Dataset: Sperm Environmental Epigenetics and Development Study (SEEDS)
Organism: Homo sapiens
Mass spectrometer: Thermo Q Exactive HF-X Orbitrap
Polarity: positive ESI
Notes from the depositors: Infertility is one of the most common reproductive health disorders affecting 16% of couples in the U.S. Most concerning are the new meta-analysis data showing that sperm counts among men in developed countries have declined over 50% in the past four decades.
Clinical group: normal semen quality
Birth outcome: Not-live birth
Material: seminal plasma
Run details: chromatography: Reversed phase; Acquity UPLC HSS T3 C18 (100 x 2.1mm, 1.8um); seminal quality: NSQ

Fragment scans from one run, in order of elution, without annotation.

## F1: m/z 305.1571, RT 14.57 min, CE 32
51.9402  59
67.9351  116
84.9370  26
84.9602  23
102.9481  36
201.8656  158
202.8731  301
203.8787  83
216.8900  36
217.8604  26
218.8680  445
219.8743  132
220.8387  31
220.8839  520
221.8825  51
230.8676  47
234.8978  91
242.9050  69
248.8793  23
258.8429  25
276.8524  75
276.9441  28
290.9634  134
302.7951  27
305.1600  999

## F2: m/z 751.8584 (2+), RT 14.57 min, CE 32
229.7674  93
241.0716  99
255.8952  105
351.4219  112
435.9141  131
437.9203  205
439.9193  533
453.9237  154
466.4219  119
552.8531  160
596.8938  297
598.8919  999
599.8911  233
709.8082  136
711.8259  100
757.8669  189
812.7391  121

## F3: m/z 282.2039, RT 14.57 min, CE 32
80.9479  102
84.9599  114
195.8744  70
250.1783  999

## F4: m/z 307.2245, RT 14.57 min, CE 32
66.0123  287
80.9480  999
84.9599  487
202.8733  372
203.8801  321
204.8733  530
218.8679  601
220.8794  814
221.8815  310
222.8819  458
260.8390  422
278.8472  561

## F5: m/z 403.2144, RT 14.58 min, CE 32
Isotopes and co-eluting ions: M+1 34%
80.9482  657
302.7923  487
353.1760  725
371.1858  999

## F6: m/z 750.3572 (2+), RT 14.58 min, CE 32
130.3003  141
303.8036  179
313.7930  146
437.9232  167
439.9127  414
453.9204  155
570.9101  153
596.8964  305
598.8950  999
599.8861  259
781.8118  161
925.9935  170
1094.3721  175
1288.7111  151

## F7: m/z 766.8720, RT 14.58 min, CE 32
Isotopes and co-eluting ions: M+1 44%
118.1315  842
347.1699  795
420.8588  975
583.8866  999

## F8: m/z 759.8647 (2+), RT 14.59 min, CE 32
273.7946  40
276.9462  47
279.8039  42
291.8037  75
295.8058  40
297.8138  44
303.8058  52
307.8024  58
308.8047  47
377.8805  49
380.7375  43
397.9050  70
405.8745  98
406.8737  43
423.8866  50
435.9206  107
437.9237  71
439.9150  417
440.9201  82
453.9265  103
538.8707  52
556.8748  42
584.9030  95
596.8967  184
597.9091  76
598.8911  999
599.8932  292
600.8895  65
612.8915  89
755.8576  50
757.8654  255
759.8613  60
920.8463  100

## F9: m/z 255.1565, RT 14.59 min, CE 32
57.0702  45
80.9486  167
84.9598  999
95.0855  55
98.9847  42
102.9698  60
139.0734  139
146.9783  131
150.9736  48
164.9882  198
166.9457  85
168.9252  69
176.9896  66
183.0002  113
186.9358  93
190.9683  174
194.9999  246
196.9201  66
196.9566  135
208.9780  372
209.0126  49
211.0301  77
212.9423  40
213.0103  450
222.9947  490
225.0441  52
226.9829  235
227.0267  112
231.0220  91
240.8864  42
240.9393  103
241.0059  412

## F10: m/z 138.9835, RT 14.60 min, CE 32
57.1504  904
59.9708  999
65.6214  736

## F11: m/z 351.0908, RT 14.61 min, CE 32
67.9357  44
80.9484  52
84.9379  43
102.9491  32
201.8653  70
202.8735  344
203.8846  44
218.8684  316
219.8747  39
220.8834  256
230.8663  33
274.9796  63
304.9420  316
319.2221  32
322.9559  375
336.9454  53
351.0920  999

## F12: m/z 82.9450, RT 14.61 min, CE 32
55.0547  962
56.0497  999

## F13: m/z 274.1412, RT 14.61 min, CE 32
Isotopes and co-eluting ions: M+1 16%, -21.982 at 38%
51.9401  219
67.9356  177
84.9603  637
91.8994  130
145.9675  241
182.9403  823
183.9127  879
186.9358  149
200.9515  231
201.9234  319
202.8701  323
203.8753  414
218.8678  372
219.8693  534
220.8807  491
221.8853  788
227.9746  999
245.9838  320
256.1780  390
259.9629  167

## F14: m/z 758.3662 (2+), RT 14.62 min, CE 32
291.8070  95
292.8112  70
297.8140  66
303.8059  73
307.8052  59
308.8080  71
377.8831  61
397.9042  104
405.8703  155
423.8914  66
435.9216  115
436.9272  59
437.9213  167
439.9160  451
440.9187  110
453.9314  122
536.8558  64
538.8712  59
584.9039  131
585.9034  57
594.8973  103
595.8932  70
596.8990  511
597.9044  140
598.8917  999
599.8934  370
600.8929  115
612.9038  156
613.8948  95
755.8620  138
756.8616  71
771.8619  66
772.8682  69
916.8391  93
917.8500  137
918.8403  139

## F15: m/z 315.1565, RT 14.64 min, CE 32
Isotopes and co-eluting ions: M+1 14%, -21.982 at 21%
77.0520  166
80.9475  460
84.9597  374
138.1546  190
171.0042  375
187.1115  459
203.0457  870
240.9181  202
259.1094  999
301.0583  706

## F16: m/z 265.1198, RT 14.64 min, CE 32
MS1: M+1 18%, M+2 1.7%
70.9527  47
72.9376  95
76.0269  46
80.9486  65
95.0856  77
96.9392  71
146.9748  99
202.9868  97
206.8682  119
208.8851  77
209.1200  64
220.9459  74
220.9958  136
224.8645  48
227.9524  151
234.9609  55
236.9607  69
251.0110  83
265.1192  999

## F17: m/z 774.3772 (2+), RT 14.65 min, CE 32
291.8094  94
313.8058  67
377.8772  107
380.7421  73
397.9052  99
405.8788  134
423.8967  82
435.9196  122
436.9189  71
437.9204  123
439.9149  617
440.9173  148
453.9207  86
538.8748  92
584.9072  230
585.9078  111
596.8987  248
597.8925  78
598.6851  87
598.8924  999
599.8928  526
600.8904  206
612.8878  186
613.8998  81
626.9051  67
743.8709  98
744.8840  71
755.8630  129
757.8688  370
758.8740  322
759.8554  154
771.8598  122
772.8740  119
916.8279  175
917.8508  286
918.8293  117

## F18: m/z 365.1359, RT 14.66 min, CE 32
80.9472  134
113.9443  75
182.9507  331
202.8739  280
218.8684  462
220.8861  230
250.7865  74
318.9243  227
336.9315  999

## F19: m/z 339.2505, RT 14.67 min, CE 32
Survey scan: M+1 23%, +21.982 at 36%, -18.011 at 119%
80.9486  205
84.9376  163
201.8632  162
202.8716  999
203.8766  185
218.8676  635
220.8857  740
292.9190  240
304.9426  498
310.9333  769
322.9492  904
328.9467  261

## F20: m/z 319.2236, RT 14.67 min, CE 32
51.9405  83
67.9347  149
80.9477  87
84.9373  148
84.9605  44
91.0535  78
102.9480  97
144.9967  53
200.8572  56
201.8650  185
202.8737  626
203.8787  168
216.8885  75
218.8680  667
219.8736  202
220.8838  999
221.8839  112
230.8669  79
232.8832  60
234.8981  129
242.9063  54
273.1121  41
283.2017  40
286.9306  53
287.1536  72
291.1231  118
301.2147  120
304.9352  302
305.9441  51

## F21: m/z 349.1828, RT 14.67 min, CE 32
218.8866  287
272.9776  999

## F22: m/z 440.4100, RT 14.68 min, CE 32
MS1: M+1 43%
72.9371  191
80.9483  304
90.9461  199
208.8845  320
276.9455  212
283.2632  297
297.8171  337
340.3252  500
397.9106  327
440.4100  999

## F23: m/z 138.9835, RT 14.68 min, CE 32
50.0546  999
56.0416  604
69.0600  584
84.9167  619
90.0014  767
120.0331  825
136.1250  650

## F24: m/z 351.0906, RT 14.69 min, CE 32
67.9346  51
80.9481  58
93.0713  30
200.8592  41
201.8638  44
202.8741  317
203.8792  31
218.8688  290
219.8733  54
220.8834  351
234.9012  38
258.8642  52
272.9878  35
274.9821  78
304.9415  337
319.2229  56
322.9564  403
336.9351  59
351.0901  999

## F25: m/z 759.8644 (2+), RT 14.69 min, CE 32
276.9455  43
291.8065  61
297.8154  42
303.8079  54
307.7997  47
331.8015  47
377.8786  47
397.9048  80
405.8742  108
406.8783  41
423.8864  51
435.9224  104
437.9227  71
439.9157  368
440.9183  70
453.9290  106
536.8553  43
538.8689  55
584.9056  95
596.8979  169
597.8981  77
598.8911  999
599.8911  332
600.8951  68
612.8985  66
756.8702  42
757.8647  266
759.8618  65
920.8317  88
921.8270  47

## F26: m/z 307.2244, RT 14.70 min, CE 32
65.0081  103
68.9039  84
80.9479  214
84.9594  186
202.8750  328
206.8885  113
209.0238  110
218.8676  208
220.8785  324
221.8845  88
222.8837  291
242.9047  114
278.8497  247
292.9664  110
307.2290  999

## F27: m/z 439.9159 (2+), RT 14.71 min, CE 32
116.1926  228
157.5858  228
171.9966  225
279.8025  236
294.9619  344
297.8134  438
377.8773  324
397.9082  859
439.9171  999

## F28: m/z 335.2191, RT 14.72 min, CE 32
80.9483  20
82.9116  15
91.0544  20
148.0956  14
216.8746  17
275.1543  19
303.1428  21
317.2118  22
335.2205  999

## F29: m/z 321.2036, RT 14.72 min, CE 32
80.9481  195
84.9602  199
103.9462  127
146.9819  999
203.0456  230
206.8889  306
220.8713  224
221.0550  376
222.8834  295
261.1508  178
289.1767  515
292.9312  173
306.9406  357

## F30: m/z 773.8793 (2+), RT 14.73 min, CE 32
307.8018  75
372.7157  79
395.9008  64
397.8994  69
405.8725  159
435.9199  134
437.9264  99
439.9166  526
440.9188  109
453.9283  128
568.8749  66
582.9061  75
584.9062  320
594.8943  146
596.8987  246
597.8917  71
598.8907  999
599.8881  329
600.8714  68
612.8963  177
613.9057  69
626.8862  95
743.8724  124
744.8840  67
753.8791  106
755.8603  73
756.8582  70
757.8656  514
758.8572  168
771.8661  136
914.8562  88
915.8127  76
916.8334  377
917.8215  153
918.8099  66
1075.8007  115

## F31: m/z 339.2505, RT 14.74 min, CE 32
52.0177  125
80.9480  175
84.9377  144
101.9255  121
139.8465  136
145.9669  160
202.8732  999
203.8799  189
218.8676  612
219.8719  176
220.8842  866
292.9212  297
304.9443  567
310.9304  781
311.9388  158
322.9501  735
328.9432  289

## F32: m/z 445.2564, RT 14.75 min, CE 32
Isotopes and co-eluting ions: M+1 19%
60.0217  52
80.9481  117
172.9024  50
301.1407  68
302.3288  60
333.1315  77
445.2536  999

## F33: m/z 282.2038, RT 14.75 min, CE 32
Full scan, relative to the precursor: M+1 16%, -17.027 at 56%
80.9478  113
84.9597  94
156.9283  72
250.1792  999

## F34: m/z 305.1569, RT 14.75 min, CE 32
51.9405  86
67.9351  137
84.9382  42
84.9598  28
102.9479  37
201.8646  131
202.8730  434
203.8783  113
216.8913  43
217.8590  34
218.8685  541
219.8738  165
220.8834  584
221.8863  63
230.8690  52
232.8840  31
234.8986  84
242.9052  98
258.8434  40
276.8539  93
276.9483  30
290.9618  168
291.9650  31
305.1593  999

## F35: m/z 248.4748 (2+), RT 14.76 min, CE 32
58.9607  141
69.0695  133
72.9370  83
80.9479  348
84.9596  151
90.9864  143
95.6476  75
99.0443  81
99.0808  401
139.0723  159
141.4433  74
146.9747  114
152.9458  169
156.8889  163
159.0649  307
163.0390  296
170.9569  440
174.9004  256
184.8847  237
185.9950  103
188.0241  179
188.9684  597
189.0187  126
202.8948  864
202.9834  498
206.9774  180
216.0174  295
217.0120  154
220.0291  135
220.9058  999
220.9921  162
227.4528  199
227.9523  107
234.0490  112
234.9180  115
302.7969  106

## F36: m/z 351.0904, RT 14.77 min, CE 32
51.9403  66
62.9186  44
67.9349  62
80.9480  84
84.9376  42
109.0985  43
139.0148  69
200.8572  57
201.8651  82
202.8736  431
203.8801  110
218.8683  466
219.8740  85
220.8842  439
222.9382  40
230.8686  52
234.9016  65
258.8626  101
272.9836  71
274.9770  139
304.9411  420
319.2262  88
322.9549  624
336.9383  45
337.1213  52
351.0906  999

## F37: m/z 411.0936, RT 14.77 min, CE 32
80.9474  5
411.0936  999

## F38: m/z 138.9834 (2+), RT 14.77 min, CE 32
58.1774  771
61.4123  999

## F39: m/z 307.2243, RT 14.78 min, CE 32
54.9224  244
67.9349  269
80.9480  832
84.9374  303
84.9594  493
202.8726  622
203.8748  272
204.8760  309
218.8682  498
219.2148  301
220.8822  999
221.8813  290
222.8802  366
278.8493  523

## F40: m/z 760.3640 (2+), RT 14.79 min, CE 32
291.8059  68
307.7994  52
308.8076  40
377.8800  50
397.9057  71
405.8749  100
423.8870  42
435.9215  106
437.9162  44
439.9148  361
440.9185  78
453.9279  106
538.8734  46
584.9078  81
596.8991  97
598.8911  999
599.8925  356
600.8945  105
612.8964  69
757.8662  250
920.8417  105
921.8177  44
